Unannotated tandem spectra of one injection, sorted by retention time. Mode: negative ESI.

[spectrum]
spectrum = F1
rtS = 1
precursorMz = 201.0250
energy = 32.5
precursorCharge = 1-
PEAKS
59.0122(100)
201.0248(24)
157.0345(6)
159.0135(3)

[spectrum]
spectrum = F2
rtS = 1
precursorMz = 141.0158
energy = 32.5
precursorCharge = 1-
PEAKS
59.0122(100)

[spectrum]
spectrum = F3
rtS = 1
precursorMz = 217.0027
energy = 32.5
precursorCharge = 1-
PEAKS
59.0123(100)
174.9917(44)
217.0028(26)
66.0422(3)
99.9006(3)
52.0657(3)

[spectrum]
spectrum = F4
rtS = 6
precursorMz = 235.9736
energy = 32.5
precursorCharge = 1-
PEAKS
59.0122(100)
191.9820(5)
235.9712(4)
91.0287(4)
208.9505(3)
169.8765(3)
60.0156(3)

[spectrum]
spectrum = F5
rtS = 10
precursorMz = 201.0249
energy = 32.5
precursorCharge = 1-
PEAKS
59.0122(100)
201.0246(21)
157.0342(8)
159.0143(2)

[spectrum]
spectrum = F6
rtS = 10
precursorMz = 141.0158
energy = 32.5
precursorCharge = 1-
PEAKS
59.0122(100)

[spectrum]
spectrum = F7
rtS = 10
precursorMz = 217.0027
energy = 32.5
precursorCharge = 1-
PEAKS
59.0123(100)
174.9913(36)
217.0027(25)
199.8503(4)
132.0551(4)
116.9276(3)
104.0592(3)
103.0665(3)
69.9209(3)
61.9737(3)

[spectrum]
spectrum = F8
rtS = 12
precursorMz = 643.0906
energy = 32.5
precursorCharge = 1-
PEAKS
313.0531(100)
643.0901(54)
269.0628(48)
267.0475(34)
295.0416(25)
351.0111(13)
241.0679(12)
329.0296(11)
285.0397(8)
509.1035(7)
255.0465(7)
625.0797(7)
369.0093(6)
301.0361(6)
227.0509(5)
215.0509(4)
291.0826(4)
285.0626(4)
599.0946(4)
311.0210(3)
495.0900(3)
198.0240(3)
336.0389(3)
313.0161(3)
251.0527(3)
335.0342(3)
243.0832(2)
209.0415(2)

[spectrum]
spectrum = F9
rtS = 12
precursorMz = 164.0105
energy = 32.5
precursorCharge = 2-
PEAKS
164.0104(100)
200.9583(13)
174.9788(12)
228.9899(11)
254.9930(10)
147.0439(8)
160.9758(5)
244.0008(4)
185.9710(4)
212.9585(4)
186.9778(4)
72.0075(3)
269.0088(3)
169.9762(3)
228.0422(3)
284.0324(3)
203.0104(3)
216.9895(2)
272.0323(2)
141.9808(2)
189.9780(2)
239.0349(2)
186.9936(2)
256.0011(2)
229.0136(2)
147.9679(1)
106.0397(1)
175.9627(1)

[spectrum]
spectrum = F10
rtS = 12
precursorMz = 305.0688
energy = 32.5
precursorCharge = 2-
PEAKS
143.0449(100)
128.0340(86)
272.0886(36)
74.0232(30)
179.0449(29)
210.0878(26)
254.0779(20)
160.0062(20)
253.0470(18)
99.0549(18)
86.0232(12)
225.0509(12)
146.0450(10)
197.0556(9)
153.0660(9)
91.5665(9)
100.0024(8)
233.0470(7)
305.0683(7)
169.0607(7)
155.0815(7)
165.0660(6)
175.0176(6)
181.0614(6)
58.0282(6)
185.0558(6)
209.0561(6)
105.9951(5)

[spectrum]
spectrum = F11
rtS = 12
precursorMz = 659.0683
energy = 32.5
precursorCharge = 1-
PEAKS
659.0671(100)
285.0406(69)
351.0127(38)
366.9842(30)
313.0529(28)
143.0446(22)
329.0303(22)
352.0128(21)
238.7736(20)
128.0338(19)
301.0379(19)
457.3225(18)
101.0400(18)
111.0203(16)
161.0116(15)

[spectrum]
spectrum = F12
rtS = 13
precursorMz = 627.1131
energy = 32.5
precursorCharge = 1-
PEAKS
313.0528(100)
267.0474(25)
295.0417(18)
627.1142(16)
335.0352(10)
241.0675(7)
269.0628(4)
92.9266(4)
313.0161(4)
285.0576(4)
227.0511(2)

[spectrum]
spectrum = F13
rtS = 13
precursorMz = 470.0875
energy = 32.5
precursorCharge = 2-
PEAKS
336.0368(100)
395.9930(50)
351.0117(37)
393.9948(35)
94.9235(35)
329.0305(27)
91.5655(22)
411.9702(19)
92.9266(19)
306.0764(16)
128.0340(14)
352.0134(14)
143.0446(13)
311.0187(11)
409.9747(11)
338.0387(10)
532.2005(10)
239.2215(10)
69.6131(10)
353.0027(9)
161.9714(9)
533.2630(9)
151.2462(8)
137.0974(8)
172.8695(8)
143.9223(8)
70.1937(8)
69.9627(7)

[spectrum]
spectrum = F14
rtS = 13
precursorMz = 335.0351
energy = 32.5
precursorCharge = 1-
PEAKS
335.0349(100)
289.0292(45)
227.0520(38)
209.0412(25)
254.0133(16)
188.0406(16)
309.0555(15)
140.0191(14)
169.9934(8)
172.0092(7)
182.0301(6)
198.0249(6)
200.0406(4)
281.0246(4)
181.0095(3)
158.0298(3)
215.0515(2)
186.0246(2)
291.0474(2)
146.0294(2)
226.0174(2)
221.0033(2)
207.0248(2)
241.0679(2)
223.0574(2)
227.0747(2)
110.8973(2)
92.9265(1)

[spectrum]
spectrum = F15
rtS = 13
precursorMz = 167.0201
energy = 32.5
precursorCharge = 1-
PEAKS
167.0199(100)
124.0138(50)
96.0188(8)
92.9265(5)
69.0078(3)
97.0028(2)
142.0244(1)

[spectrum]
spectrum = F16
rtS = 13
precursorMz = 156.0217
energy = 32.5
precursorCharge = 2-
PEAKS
156.0216(100)
184.9807(30)
159.0014(20)
228.0233(12)
212.0651(11)
213.0125(10)
196.9807(9)
59.0123(8)
239.0159(8)
213.0361(7)
89.9793(6)
96.9680(5)
202.0446(5)
144.9979(5)
201.0111(5)
74.0231(5)
131.9899(4)
268.0557(4)
223.0571(4)
253.0316(4)
256.0551(4)
185.9821(4)
174.0248(3)
159.9855(3)
169.9930(3)
96.9587(3)
126.0029(3)
96.9206(2)

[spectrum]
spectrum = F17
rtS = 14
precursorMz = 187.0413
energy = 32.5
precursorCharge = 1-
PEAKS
187.0409(100)
115.0194(41)
107.0487(15)
89.0229(10)
79.9558(4)
71.0122(3)
125.0958(2)
80.9637(1)
110.8978(1)

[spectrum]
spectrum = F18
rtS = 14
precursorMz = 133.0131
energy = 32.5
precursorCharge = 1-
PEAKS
115.0022(100)
71.0122(47)
133.0129(38)
72.9915(9)
59.0123(9)
89.0229(8)
96.9681(5)
87.0436(2)

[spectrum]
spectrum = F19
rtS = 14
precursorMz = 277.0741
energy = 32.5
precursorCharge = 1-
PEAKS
277.0735(100)
187.0410(74)
157.0302(52)
115.0194(34)
217.0518(21)
89.0229(21)
96.9681(11)
113.0230(7)
71.0123(7)
96.9206(4)
59.0123(4)
101.0230(3)
241.0925(3)
92.9264(3)
85.0087(3)
149.0442(3)
78.9574(2)
85.0280(2)
94.9235(2)
133.0298(2)
124.0057(2)
195.0506(2)
118.9676(2)

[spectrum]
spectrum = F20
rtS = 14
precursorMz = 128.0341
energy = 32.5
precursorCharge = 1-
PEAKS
128.0339(100)
82.0282(2)
84.0438(1)

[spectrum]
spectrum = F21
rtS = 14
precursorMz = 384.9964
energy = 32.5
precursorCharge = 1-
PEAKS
78.9574(100)
135.0299(37)
267.0733(27)
92.9264(22)
384.9968(20)
94.9236(13)
146.9819(9)
192.9899(8)
211.0011(5)
89.0228(5)
138.9783(4)
108.9007(4)
96.9681(3)
112.8951(3)
131.0448(3)
110.8973(2)
59.0123(2)
366.9778(2)

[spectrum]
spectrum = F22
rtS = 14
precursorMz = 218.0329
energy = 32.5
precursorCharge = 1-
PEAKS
89.0229(100)
90.0262(79)
59.0122(57)
88.0389(25)
165.1652(24)

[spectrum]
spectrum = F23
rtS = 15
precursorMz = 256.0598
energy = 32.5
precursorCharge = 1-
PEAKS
131.0814(100)
59.0122(87)
180.0656(54)
145.0609(37)
119.0334(37)
101.0227(32)
89.0230(30)
92.9263(29)
128.0342(26)
100.0386(18)
124.0059(18)
174.0294(16)
108.9002(15)
71.0118(14)
87.0076(13)
60.0156(13)

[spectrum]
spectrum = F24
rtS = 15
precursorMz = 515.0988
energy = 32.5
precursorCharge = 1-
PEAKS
335.0345(100)
89.0227(72)
171.0265(56)
94.9234(37)
351.0098(30)
92.9264(21)
417.0388(16)
289.0297(11)
366.9865(10)
141.0159(9)
96.9205(9)
442.6823(8)
116.9707(8)
309.0574(7)
108.9001(7)
128.0647(7)
78.9578(7)

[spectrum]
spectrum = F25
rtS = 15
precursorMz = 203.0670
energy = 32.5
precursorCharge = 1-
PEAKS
145.0606(100)
116.0492(35)
89.0229(19)
74.0231(16)
127.0500(15)
59.0122(11)
145.0961(11)
72.0074(9)
142.0650(8)
128.0340(7)
159.0919(7)
121.0282(4)
91.0270(4)
159.0765(3)
145.0862(3)
167.0195(3)
129.0545(3)
173.0918(3)
125.0347(2)
88.0392(2)
105.0673(2)
123.0433(2)
115.0865(2)

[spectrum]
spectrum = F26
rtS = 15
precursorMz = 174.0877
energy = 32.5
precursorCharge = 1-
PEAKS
131.0813(100)
116.0703(39)
94.0283(27)
92.9265(16)
61.9867(10)
74.0231(5)
114.0545(5)
89.0229(3)

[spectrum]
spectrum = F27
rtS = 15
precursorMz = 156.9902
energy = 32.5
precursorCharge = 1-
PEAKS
59.0122(100)

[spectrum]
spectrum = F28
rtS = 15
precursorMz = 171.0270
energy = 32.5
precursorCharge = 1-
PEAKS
89.0228(100)
96.9681(3)

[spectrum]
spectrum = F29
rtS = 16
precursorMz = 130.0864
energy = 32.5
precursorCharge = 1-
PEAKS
130.0859(100)
88.0388(15)
59.0122(1)
84.0804(1)

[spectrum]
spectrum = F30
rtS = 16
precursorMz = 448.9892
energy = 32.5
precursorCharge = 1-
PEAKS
351.0107(100)
89.0228(40)
171.0267(26)
366.9858(13)
227.0519(12)
305.0058(11)
269.9896(8)
59.0122(8)
94.9236(7)
209.0416(5)
141.0156(4)
188.0396(4)
243.0294(4)
92.9262(3)
194.0181(3)
198.0260(3)
96.9207(3)
168.1487(3)
182.7777(3)

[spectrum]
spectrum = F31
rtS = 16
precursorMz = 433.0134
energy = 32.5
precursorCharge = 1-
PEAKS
89.0229(100)
335.0344(100)
351.0096(96)
171.0265(57)
227.0523(29)
59.0122(22)
141.0161(16)
94.9237(16)
289.0297(14)
152.0621(13)
172.8644(12)
61.9200(10)
137.0809(10)

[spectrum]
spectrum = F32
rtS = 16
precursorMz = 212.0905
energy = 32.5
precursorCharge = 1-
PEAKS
130.0860(100)
88.0388(31)
114.0546(16)
130.0607(9)
59.0123(5)
212.0898(2)
80.9634(2)
79.9557(2)

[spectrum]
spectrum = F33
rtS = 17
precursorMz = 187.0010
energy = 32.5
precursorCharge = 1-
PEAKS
89.0229(100)
107.0487(59)
79.9557(21)
80.9634(4)

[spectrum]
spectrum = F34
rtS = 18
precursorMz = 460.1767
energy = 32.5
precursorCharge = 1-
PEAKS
143.0449(100)
128.0341(60)
59.0123(39)
74.0229(35)
141.0151(35)
388.9596(34)
160.0064(32)
228.0202(32)
239.9739(30)
195.8593(28)
73.0805(25)

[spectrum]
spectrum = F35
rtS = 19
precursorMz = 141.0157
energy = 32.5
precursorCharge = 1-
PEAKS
59.0122(100)

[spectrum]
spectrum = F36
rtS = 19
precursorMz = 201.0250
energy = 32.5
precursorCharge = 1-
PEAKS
59.0123(100)
201.0247(21)
157.0343(9)
78.9574(7)
118.9680(6)
89.0229(5)
159.0139(3)
103.0385(3)
81.9280(2)
172.8930(2)

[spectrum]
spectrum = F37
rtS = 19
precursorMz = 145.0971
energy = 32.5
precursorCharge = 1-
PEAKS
145.0969(100)
127.0499(17)
128.0337(8)
99.0798(5)
84.0439(5)
109.0392(5)
59.0122(4)
102.0545(3)
118.0396(3)
74.0230(2)
101.0707(2)
87.0072(2)
118.0276(2)
125.0344(2)
133.0018(1)
68.0901(1)
89.1248(1)
68.9889(1)

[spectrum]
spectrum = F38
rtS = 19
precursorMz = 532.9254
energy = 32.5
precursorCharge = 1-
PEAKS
141.0156(100)
59.0122(62)
156.9897(21)
116.9711(3)

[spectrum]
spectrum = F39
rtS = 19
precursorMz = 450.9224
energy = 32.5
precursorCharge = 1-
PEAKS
59.0123(100)
156.9898(75)
116.9711(4)

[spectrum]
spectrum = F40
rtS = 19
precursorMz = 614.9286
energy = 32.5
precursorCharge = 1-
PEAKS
141.0156(100)
59.0122(32)
223.0196(8)
156.9897(6)

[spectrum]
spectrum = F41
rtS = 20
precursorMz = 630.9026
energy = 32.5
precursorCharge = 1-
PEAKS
141.0156(100)
59.0123(48)
156.9898(28)
238.9935(5)
238.9107(5)
116.9710(3)

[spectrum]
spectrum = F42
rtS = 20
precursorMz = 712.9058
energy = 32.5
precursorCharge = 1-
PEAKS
141.0157(100)
59.0122(31)
156.9899(13)
223.0197(9)
238.9925(6)
247.9709(3)
116.9713(3)
651.9559(2)
70.0816(2)

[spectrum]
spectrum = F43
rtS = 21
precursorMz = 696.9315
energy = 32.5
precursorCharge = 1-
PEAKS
141.0156(100)
59.0123(24)
223.0189(17)
156.9891(3)
178.1728(3)
177.1415(3)

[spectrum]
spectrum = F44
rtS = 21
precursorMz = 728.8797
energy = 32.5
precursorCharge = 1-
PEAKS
141.0157(100)
59.0123(48)
156.9895(30)
238.9938(14)
238.9104(8)
202.8993(5)
336.8881(5)
525.4743(5)
242.9241(5)
116.9713(5)
135.9872(5)
142.0316(4)

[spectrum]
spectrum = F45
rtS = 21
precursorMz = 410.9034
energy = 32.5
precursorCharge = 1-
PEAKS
116.9710(100)
59.0123(32)
132.9449(18)
141.0157(13)
156.9898(8)
65.0423(3)

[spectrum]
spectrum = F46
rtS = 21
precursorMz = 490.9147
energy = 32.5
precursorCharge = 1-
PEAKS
141.0157(100)
59.0122(100)
156.9895(65)
318.0133(14)
298.7260(13)
106.8762(12)
131.0808(11)
111.8720(11)
66.0850(10)

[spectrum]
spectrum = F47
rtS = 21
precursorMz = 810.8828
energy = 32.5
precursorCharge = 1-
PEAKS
141.0155(100)
59.0122(30)
223.0204(12)
156.9902(10)
284.9760(9)
561.6035(8)
744.0848(8)
230.1858(7)

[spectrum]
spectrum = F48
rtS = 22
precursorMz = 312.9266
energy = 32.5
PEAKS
116.9711(100)
59.0123(33)
132.9449(15)
267.0471(14)
91.0206(10)
241.0683(8)
78.9113(6)

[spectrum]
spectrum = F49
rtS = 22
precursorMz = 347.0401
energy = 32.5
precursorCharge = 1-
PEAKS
78.9574(100)
96.9681(38)
347.0388(24)
135.0302(16)
211.0001(8)
328.9925(6)
150.9797(5)
257.0093(4)
161.9596(4)
127.0238(3)
111.9327(3)
138.9792(3)
167.9898(3)
247.8989(3)
69.0427(3)
127.8784(3)

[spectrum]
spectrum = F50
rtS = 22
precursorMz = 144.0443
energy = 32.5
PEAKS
144.0443(100)
85.0280(4)
57.0330(2)
61.9867(1)
85.0026(1)
104.0694(1)

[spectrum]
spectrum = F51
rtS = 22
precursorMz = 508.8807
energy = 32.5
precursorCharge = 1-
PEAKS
116.9709(100)
59.0122(25)
141.0159(21)
132.9455(18)
427.4142(11)
99.0912(10)
64.0247(8)
62.0119(7)

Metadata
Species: Homo sapiens
Acquired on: Thermo Q Exactive Orbitrap
Clinical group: healthy control
Extract: methanol
Material: whole blood
Method: reversed-phase C18, negative mode
Run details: disease state: Healthy control; chromatography: Reversed phase; Phenomenex Kinetex C18 (30 x 2.1mm,1.7um)
Dataset: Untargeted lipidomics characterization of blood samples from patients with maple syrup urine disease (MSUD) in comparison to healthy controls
